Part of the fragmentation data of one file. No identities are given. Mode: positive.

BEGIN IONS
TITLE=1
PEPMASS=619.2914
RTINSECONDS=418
162.0548 10
176.1068 5
204.1017 26
205.1094 40
206.1138 5
210.0764 3
211.0864 100
212.0897 14
279.1143 3
335.1768 3
386.1860 6
396.1703 7
414.1810 12
415.1874 11
416.1942 6
453.1222 3
509.1847 13
565.2473 3
END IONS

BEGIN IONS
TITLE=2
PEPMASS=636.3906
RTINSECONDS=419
219.1740 22
220.1775 3
401.1968 4
402.2002 1
418.2232 100
419.2262 27
420.2291 3
END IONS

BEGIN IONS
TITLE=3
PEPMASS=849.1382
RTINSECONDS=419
225.1019 9
226.1095 100
227.1130 12
346.1545 2
347.1614 1
431.0719 8
432.0746 2
437.1961 1
438.2017 2
439.2113 2
550.1095 1
551.1138 2
643.1645 2
644.1732 5
645.1755 2
END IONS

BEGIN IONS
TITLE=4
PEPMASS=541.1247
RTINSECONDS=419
238.0858 46
239.0891 6
270.0547 18
271.0655 100
272.0688 15
273.0666 3
END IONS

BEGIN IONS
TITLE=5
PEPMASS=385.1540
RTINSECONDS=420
105.0696 12
117.0696 1
134.0960 100
135.0994 10
END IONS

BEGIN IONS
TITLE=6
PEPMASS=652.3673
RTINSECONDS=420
219.1741 60
220.1775 9
235.0073 28
236.0107 5
237.0043 24
238.0112 4
239.0014 2
244.1441 100
245.1474 14
433.1890 2
434.2003 30
435.2034 8
436.2008 1
462.2744 2
462.3112 2
END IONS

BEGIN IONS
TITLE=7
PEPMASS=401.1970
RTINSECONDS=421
347.1497 100
348.1528 22
349.1557 2
360.1576 4
END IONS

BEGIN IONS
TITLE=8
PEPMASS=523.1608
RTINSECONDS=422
184.0729 3
238.0856 100
239.0970 14
521.3027 6
521.3533 2
END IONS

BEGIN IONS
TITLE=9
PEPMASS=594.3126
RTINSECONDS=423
219.1742 72
220.1777 12
376.1452 100
377.1485 24
378.1517 3
END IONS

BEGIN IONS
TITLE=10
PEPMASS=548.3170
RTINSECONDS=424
219.1742 100
220.1776 17
221.1808 1
330.1497 25
331.1533 5
END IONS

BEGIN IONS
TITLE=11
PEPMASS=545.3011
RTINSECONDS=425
96.0808 1
198.0549 1
219.1741 100
220.1775 16
276.1017 1
294.1121 83
295.1155 16
296.1140 1
327.1336 55
328.1368 11
329.1391 1
END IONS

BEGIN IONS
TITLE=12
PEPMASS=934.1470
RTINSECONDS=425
451.0737 1
521.0246 2
592.0979 2
652.0741 2
723.1474 3
724.1503 1
765.1940 1
767.1060 1
792.2178 2
863.0714 100
864.0745 39
865.0738 9
END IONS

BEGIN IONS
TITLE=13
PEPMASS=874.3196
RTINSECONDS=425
382.1545 5
414.1261 100
415.1292 23
416.1256 2
488.1452 2
646.1923 1
812.2375 1
829.2605 14
830.2637 7
831.2636 2
END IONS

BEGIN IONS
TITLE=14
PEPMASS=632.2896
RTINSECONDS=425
219.1738 100
220.1772 15
381.1008 3
414.1220 42
415.1250 9
416.1214 2
END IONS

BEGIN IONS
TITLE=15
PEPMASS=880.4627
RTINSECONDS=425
105.0331 22
178.2310 23
306.0965 44
332.1121 33
360.1150 45
377.1338 54
378.1175 95
379.1207 22
439.1387 49
490.2434 37
495.2012 45
518.2831 36
520.2993 100
521.3031 36
559.1598 23
611.1540 24
640.3201 48
641.3234 22
END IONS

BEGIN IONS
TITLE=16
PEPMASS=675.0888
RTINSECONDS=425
366.0172 2
367.0055 3
368.0129 3
383.0204 38
384.0236 18
385.0163 70
386.0193 12
387.0129 11
406.0363 55
407.0398 28
408.0322 100
409.0355 21
410.0288 16
442.0364 2
444.0322 4
468.0520 3
469.0550 2
470.0485 6
END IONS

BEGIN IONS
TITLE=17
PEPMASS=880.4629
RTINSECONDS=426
105.0332 28
306.0967 59
332.1202 35
360.1072 42
377.1337 54
378.1178 80
379.1210 21
439.1390 47
490.2436 29
495.2012 43
518.2837 38
520.2997 100
521.3033 29
559.1600 19
584.2579 19
611.1552 24
640.3206 48
641.3237 24
END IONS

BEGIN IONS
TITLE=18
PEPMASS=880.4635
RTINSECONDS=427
105.0333 24
439.1386 47
462.2223 17
464.2371 18
495.2013 44
518.2833 33
519.2880 15
520.2997 100
521.3033 32
551.2618 15
559.1595 17
584.2582 16
601.2426 15
611.1533 25
640.3203 51
641.3229 20
657.3052 15
779.3420 18
END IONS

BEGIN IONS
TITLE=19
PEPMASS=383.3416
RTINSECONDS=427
81.0698 2
91.0535 28
95.0853 3
95.9612 2
107.9666 4
109.1010 3
112.8955 9
173.1071 4
184.8884 2
327.0778 100
328.0811 23
329.0842 2
343.2220 12
359.0286 6
360.0274 4
361.0253 4
367.2285 2
381.1435 4
END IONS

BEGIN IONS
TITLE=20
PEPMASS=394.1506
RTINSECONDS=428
177.0480 33
178.0512 27
179.0487 44
180.0470 24
181.0468 2
247.0851 1
248.0931 2
249.0857 2
250.0891 2
306.0976 1
322.1122 3
323.1055 22
324.1080 100
325.1032 13
326.1049 2
END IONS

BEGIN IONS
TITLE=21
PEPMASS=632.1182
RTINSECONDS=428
219.1740 26
220.1805 4
287.0468 9
288.0497 1
413.9510 100
414.9534 15
415.9485 3
END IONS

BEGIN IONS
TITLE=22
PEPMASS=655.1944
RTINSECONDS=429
163.9247 1
219.0569 100
220.0604 13
226.8312 1
577.1478 80
578.1516 34
579.1553 6
650.2875 2
END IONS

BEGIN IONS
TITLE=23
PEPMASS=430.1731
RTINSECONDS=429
91.0573 1
97.1010 1
105.0003 3
149.0446 2
158.9638 100
159.9672 2
167.0553 1
311.2936 1
341.0169 2
342.0174 1
359.0278 7
360.0286 2
360.1313 1
361.0246 2
388.1263 2
392.1563 1
412.1624 24
413.1654 6
END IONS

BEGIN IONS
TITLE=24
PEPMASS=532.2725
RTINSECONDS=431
219.1742 100
220.1776 13
314.1051 58
315.1087 11
316.1021 15
END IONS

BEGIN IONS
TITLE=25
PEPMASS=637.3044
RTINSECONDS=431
89.0594 4
133.0855 4
224.0811 3
226.0136 4
227.1999 3
279.1799 2
283.2621 2
310.1177 5
311.2933 2
393.0849 2
477.2806 3
509.1838 2
525.1786 20
526.1820 6
581.2410 100
582.2446 32
583.2474 5
621.3090 3
END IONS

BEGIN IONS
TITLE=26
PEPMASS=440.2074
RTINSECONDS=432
89.0594 4
91.0533 5
107.9666 2
133.0855 4
278.1282 57
279.1317 9
283.1748 2
327.0775 41
328.0808 8
357.1464 5
379.2248 2
383.1400 100
384.1434 24
385.1465 3
399.1781 7
418.9951 5
423.3311 2
438.3915 33
END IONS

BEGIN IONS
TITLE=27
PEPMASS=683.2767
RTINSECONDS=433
219.1739 100
220.1773 11
465.1095 98
466.1122 26
467.1068 43
END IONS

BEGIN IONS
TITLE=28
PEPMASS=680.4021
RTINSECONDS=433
89.0596 3
133.0859 3
201.1019 5
219.1740 93
220.1775 13
326.1710 2
328.1868 21
329.1906 4
383.2432 4
462.2348 100
463.2380 29
464.2412 3
474.2348 34
475.2380 10
493.3889 3
607.3895 3
624.3386 3
675.2138 5
END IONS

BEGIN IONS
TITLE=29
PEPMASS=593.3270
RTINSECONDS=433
219.1742 41
220.1776 19
221.1806 2
375.1603 97
376.1632 100
377.1665 14
378.1696 1
482.2056 2
537.2648 26
538.2679 57
539.2711 14
540.2740 2
END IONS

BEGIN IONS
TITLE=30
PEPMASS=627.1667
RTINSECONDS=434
89.0591 2
133.0857 2
217.0234 9
218.0265 1
219.0568 1
549.1200 100
550.1234 55
551.1232 12
552.1228 1
END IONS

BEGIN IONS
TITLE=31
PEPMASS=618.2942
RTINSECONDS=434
219.1739 77
220.1773 12
327.0995 4
339.0872 1
354.1103 100
355.1136 19
356.1165 1
382.1164 3
END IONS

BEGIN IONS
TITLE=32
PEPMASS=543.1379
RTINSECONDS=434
123.0236 100
124.0258 7
403.1103 5
END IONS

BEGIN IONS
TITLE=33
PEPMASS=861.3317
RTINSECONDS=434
125.0148 6
216.1774 5
216.9900 9
218.9868 1
314.1698 2
374.1727 100
375.1758 17
376.1698 14
END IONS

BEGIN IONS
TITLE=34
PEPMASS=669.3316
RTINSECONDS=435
83.0490 4
105.0688 2
181.0243 3
195.0391 1
245.0934 2
283.1091 4
313.1197 13
314.1230 2
339.1716 2
369.1822 50
370.1856 10
501.1432 2
557.2057 37
558.2092 10
559.2117 1
613.2681 100
614.2714 35
615.2742 6
END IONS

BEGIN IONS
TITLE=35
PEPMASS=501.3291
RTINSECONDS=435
102.0912 1
166.1588 1
224.1362 2
226.1547 3
233.1757 19
234.1823 2
249.1707 4
253.1655 23
254.1688 3
269.1605 2
299.0613 1
415.2558 3
416.2394 1
458.3231 2
467.3471 51
473.3337 100
474.3365 28
475.3394 4
END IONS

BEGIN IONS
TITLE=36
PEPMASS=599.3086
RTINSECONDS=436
112.0756 15
219.1741 100
220.1775 15
270.0728 16
271.0755 2
272.0719 1
330.2425 4
381.1410 98
382.1438 20
383.1379 7
END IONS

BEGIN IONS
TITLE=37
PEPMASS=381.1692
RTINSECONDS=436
81.0696 2
95.0853 3
97.1009 2
107.9665 8
109.1009 6
123.1166 2
142.9380 1
297.0753 4
311.0907 46
312.0941 9
327.0773 100
339.1566 4
340.3568 15
341.0173 3
341.3601 4
342.9965 1
359.0276 30
360.0282 7
END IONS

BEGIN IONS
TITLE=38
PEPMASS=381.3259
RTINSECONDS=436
81.0696 2
91.0539 8
95.0850 3
107.9663 2
109.1007 4
123.1164 2
142.9379 2
162.9061 1
178.2280 2
195.1221 2
327.0773 100
338.0993 1
339.1566 5
340.3558 3
341.0176 5
342.0164 2
359.0277 23
360.0286 7
END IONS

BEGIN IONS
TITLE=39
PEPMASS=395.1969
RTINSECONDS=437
166.0755 2
167.0812 2
189.1387 3
190.1421 3
202.0500 2
203.0456 90
204.0466 100
205.0501 8
END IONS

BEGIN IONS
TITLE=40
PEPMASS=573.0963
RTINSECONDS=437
238.0857 42
239.0950 6
270.0511 10
271.0114 1
271.0655 100
272.0192 12
272.0688 15
273.0224 2
273.0614 2
302.0298 1
303.0374 2
END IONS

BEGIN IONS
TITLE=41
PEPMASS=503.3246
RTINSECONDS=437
102.0913 2
120.0574 1
153.0278 1
166.1589 3
184.1694 1
299.0660 1
302.1959 1
467.3474 100
468.3508 22
469.3535 3
END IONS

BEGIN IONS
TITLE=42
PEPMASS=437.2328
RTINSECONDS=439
89.0596 1
107.9665 2
133.0855 1
149.0230 2
216.8370 1
227.2001 11
228.2035 1
239.1479 2
327.0772 35
357.1456 2
383.1397 100
408.1928 5
421.1998 1
422.2092 1
435.2168 2
END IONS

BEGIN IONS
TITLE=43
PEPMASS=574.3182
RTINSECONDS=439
445.1669 9
446.1701 3
447.1648 3
501.2294 100
502.2324 43
503.2275 37
504.2301 3
END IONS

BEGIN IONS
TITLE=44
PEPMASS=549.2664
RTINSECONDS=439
165.0707 5
177.0874 6
179.1063 7
191.0520 3
209.0627 15
241.1218 5
255.1375 10
259.0420 5
315.1044 24
316.1077 4
338.1868 3
343.1721 8
371.1669 100
372.1703 24
373.1648 3
439.2023 7
495.2649 32
509.1838 4
END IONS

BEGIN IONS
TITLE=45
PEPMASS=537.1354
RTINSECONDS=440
216.0576 5
231.0684 17
233.0948 12
241.0527 12
243.0591 9
255.0594 5
268.0634 100
269.0576 14
270.0699 59
271.0744 5
272.0760 8
307.0744 23
309.0714 5
491.0826 7
493.0783 5
520.1092 24
521.1124 8
522.1067 15
END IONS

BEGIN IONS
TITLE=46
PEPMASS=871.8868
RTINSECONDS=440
265.0098 100
266.0133 36
267.0066 83
268.0103 9
391.9143 24
392.9176 9
393.9113 20
394.9146 2
END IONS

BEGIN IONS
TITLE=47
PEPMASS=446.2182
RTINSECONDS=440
187.1120 7
237.0910 7
264.1140 9
265.1222 54
266.1258 10
279.1379 6
293.1535 33
294.1611 49
295.1666 16
307.1696 8
325.1254 9
326.1403 9
352.2273 9
367.2505 100
368.2538 24
373.1289 53
374.1323 15
399.2404 24
END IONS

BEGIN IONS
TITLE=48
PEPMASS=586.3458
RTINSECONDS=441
89.0589 2
99.0916 1
127.1228 2
133.0844 2
219.1741 100
220.1775 15
366.1630 2
368.1787 60
369.1818 14
370.1776 2
559.3856 1
END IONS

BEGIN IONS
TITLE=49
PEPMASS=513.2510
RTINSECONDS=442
143.1180 10
182.9440 9
183.9474 3
184.9420 50
185.9453 4
216.9794 3
228.9794 7
242.9950 7
271.0440 7
272.0476 5
273.0418 50
274.0454 6
283.0439 12
284.0475 11
285.0417 100
286.0453 13
327.0524 7
345.0630 8
END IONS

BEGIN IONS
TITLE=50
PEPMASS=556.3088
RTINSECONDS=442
219.1740 100
220.1773 13
338.1414 27
339.1447 6
340.1386 6
END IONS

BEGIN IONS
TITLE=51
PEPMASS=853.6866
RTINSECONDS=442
260.0834 5
261.0847 4
262.1067 11
263.1003 7
278.0949 5
279.0952 5
288.0788 5
306.0964 100
307.0901 34
308.0930 4
324.1071 24
325.0988 14
418.2215 3
436.2319 27
437.2359 4
503.3359 4
548.3569 14
549.3586 4
END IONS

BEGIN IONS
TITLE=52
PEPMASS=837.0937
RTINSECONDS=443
219.1740 73
237.1118 9
278.1068 8
341.0128 8
354.0207 25
367.1331 9
493.0298 31
494.0374 100
495.0443 38
585.2991 22
620.9418 66
626.0946 33
627.0978 11
653.1187 8
668.1414 21
669.1449 7
695.1651 25
696.1680 9
END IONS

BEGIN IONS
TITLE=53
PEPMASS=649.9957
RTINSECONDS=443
219.1741 1
235.0072 100
236.0106 17
237.0042 64
238.0077 5
239.0013 4
595.2576 2
END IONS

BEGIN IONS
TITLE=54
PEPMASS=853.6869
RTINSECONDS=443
260.0912 5
261.0829 4
262.1068 11
263.1002 7
278.1017 5
279.0931 5
288.0862 6
289.0799 3
306.0965 100
307.0902 35
308.0917 3
324.1071 25
325.1009 16
436.2319 29
437.2349 6
503.3353 4
548.3567 14
549.3583 5
END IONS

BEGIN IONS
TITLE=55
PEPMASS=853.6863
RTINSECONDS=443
260.0910 5
262.1067 11
263.1002 7
278.1016 5
279.0951 5
288.0859 6
306.0963 100
307.0900 35
308.0934 4
324.1070 25
325.0908 13
325.1107 4
418.2214 4
436.2318 28
437.2352 5
503.3357 4
548.3568 14
549.3586 4
END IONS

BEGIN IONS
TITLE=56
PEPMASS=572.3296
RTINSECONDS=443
100.0996 16
113.1075 18
154.0561 17
155.0639 33
215.0674 21
232.0936 69
258.0730 29
271.1046 10
296.2586 17
339.3007 25
340.3074 16
371.2725 100
372.2759 21
483.2952 20
511.3139 24
512.3162 8
526.3372 62
527.3403 21
END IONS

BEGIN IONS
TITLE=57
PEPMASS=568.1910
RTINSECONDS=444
149.0419 10
223.0631 29
237.0787 51
238.0792 8
281.0505 26
297.0818 10
299.0610 63
300.0614 13
301.0585 6
355.0690 100
356.0696 30
357.0669 13
359.0279 9
371.1004 45
372.1011 15
415.0356 16
416.0362 6
503.1064 7
END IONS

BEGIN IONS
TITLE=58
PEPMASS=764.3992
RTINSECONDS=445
89.0596 2
116.1068 1
133.0857 2
157.0739 6
291.2310 1
415.2341 100
416.2369 25
417.2398 2
END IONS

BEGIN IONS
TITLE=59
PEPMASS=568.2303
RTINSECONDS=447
151.0554 19
177.0710 4
194.0977 5
206.0977 3
208.1132 88
209.1167 11
224.1080 17
225.1113 2
238.1239 4
368.3524 6
373.1482 2
386.1566 4
388.1717 100
389.1752 24
390.1783 2
444.1981 18
445.2013 5
550.2190 2
END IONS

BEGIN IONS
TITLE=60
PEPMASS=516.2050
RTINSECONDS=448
91.0543 100
92.0576 6
119.0492 89
120.0526 6
176.1071 4
246.1488 1
247.1805 10
325.1103 5
352.1212 3
354.1369 8
355.1400 2
356.1336 2
380.1522 22
381.1557 6
382.1498 6
460.1784 33
461.1823 10
462.1769 10
END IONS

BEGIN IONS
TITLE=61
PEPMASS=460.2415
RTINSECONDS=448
383.1860 7
384.1890 2
450.2281 7
451.2319 2
452.2436 100
453.2467 31
454.2498 5
END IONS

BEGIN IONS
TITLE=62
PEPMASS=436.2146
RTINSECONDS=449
218.0477 100
219.0543 11
219.1740 70
220.0476 22
220.1774 9
END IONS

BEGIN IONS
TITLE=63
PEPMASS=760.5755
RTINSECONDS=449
149.0442 22
184.0726 54
221.0836 21
239.0940 18
281.0501 39
282.0508 21
299.0607 100
300.0611 47
301.0581 28
355.0688 41
356.0689 22
359.0272 37
360.0272 20
415.0350 20
416.0360 21
417.0332 18
429.0873 29
430.0884 26
END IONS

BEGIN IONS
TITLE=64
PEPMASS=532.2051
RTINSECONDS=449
105.0003 2
105.0683 3
155.0490 100
156.0506 11
165.0709 2
200.1093 8
315.0951 4
359.1405 1
360.1344 2
END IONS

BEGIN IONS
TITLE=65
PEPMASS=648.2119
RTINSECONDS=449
134.0959 2
146.0959 74
147.0980 10
236.0700 13
237.0760 3
397.1538 100
398.1570 39
399.1598 5
END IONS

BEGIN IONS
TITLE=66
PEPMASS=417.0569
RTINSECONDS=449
107.0489 2
149.0230 1
184.0992 3
197.0705 5
204.9620 14
211.0905 6
212.0940 100
213.0982 12
214.1119 16
222.9725 6
247.0292 1
261.0451 3
306.0456 2
345.9763 2
346.9737 2
362.1883 2
END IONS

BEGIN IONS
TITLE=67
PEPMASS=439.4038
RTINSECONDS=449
81.0697 1
95.0853 3
109.1009 2
211.0811 2
216.1229 2
224.0813 2
278.1283 87
279.1314 14
327.0774 45
328.0809 9
329.0829 1
334.7273 1
357.1461 1
383.1398 100
384.1432 29
385.1464 4
399.1782 3
418.9942 8
END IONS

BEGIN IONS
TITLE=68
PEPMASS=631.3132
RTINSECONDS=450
234.1848 44
237.1119 26
293.1740 21
315.1522 52
316.1561 11
317.1678 34
336.1955 100
337.1989 23
349.1400 12
398.1354 100
399.1382 24
502.1613 24
519.1876 19
572.3293 24
573.3332 9
575.2501 55
576.2529 22
615.3515 14
END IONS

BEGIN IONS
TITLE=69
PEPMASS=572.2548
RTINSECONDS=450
178.2316 1
219.1740 40
220.1822 6
354.0876 100
355.0905 17
356.0846 3
END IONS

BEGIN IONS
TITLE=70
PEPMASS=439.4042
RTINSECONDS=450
95.0853 1
109.1008 1
211.0812 1
224.0812 2
278.1283 86
279.1315 14
327.0775 43
328.0810 9
334.7271 2
383.1400 100
384.1435 27
385.1463 4
399.1784 1
400.9841 1
418.9946 4
END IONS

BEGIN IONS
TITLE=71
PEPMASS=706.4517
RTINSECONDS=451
237.1116 18
293.1694 46
294.1772 8
323.1844 3
379.2474 3
411.2366 3
495.2649 8
551.3273 46
559.2889 11
577.2988 4
607.3896 100
615.3513 29
616.3547 12
633.3619 4
663.4522 85
667.2357 23
671.4137 18
672.4177 7
END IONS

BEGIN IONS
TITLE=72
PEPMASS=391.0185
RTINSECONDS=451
89.0596 2
97.8798 5
110.1404 2
133.0824 2
149.0228 4
156.1382 2
196.0119 3
249.0905 53
250.0938 10
264.1143 73
265.1180 12
296.1038 35
297.1061 5
374.9888 14
375.9948 100
376.9976 10
388.7556 16
END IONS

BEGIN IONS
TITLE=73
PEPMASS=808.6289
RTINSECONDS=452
235.1040 6
260.0912 7
261.0702 7
262.1108 11
263.1003 15
278.0956 7
279.0949 10
288.0816 12
289.0798 6
306.0966 100
307.0903 48
308.0887 5
324.1071 14
325.1008 18
391.2108 4
436.2320 15
503.3355 5
548.3569 6
END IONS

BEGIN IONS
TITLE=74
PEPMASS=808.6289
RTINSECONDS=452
235.1010 5
260.0913 7
261.0847 7
262.1069 12
263.1004 14
278.1019 6
279.0952 9
288.0862 11
289.0799 6
306.0967 100
307.0904 45
308.0936 5
324.1074 15
325.1010 16
391.2111 4
436.2322 15
503.3362 4
548.3574 5
END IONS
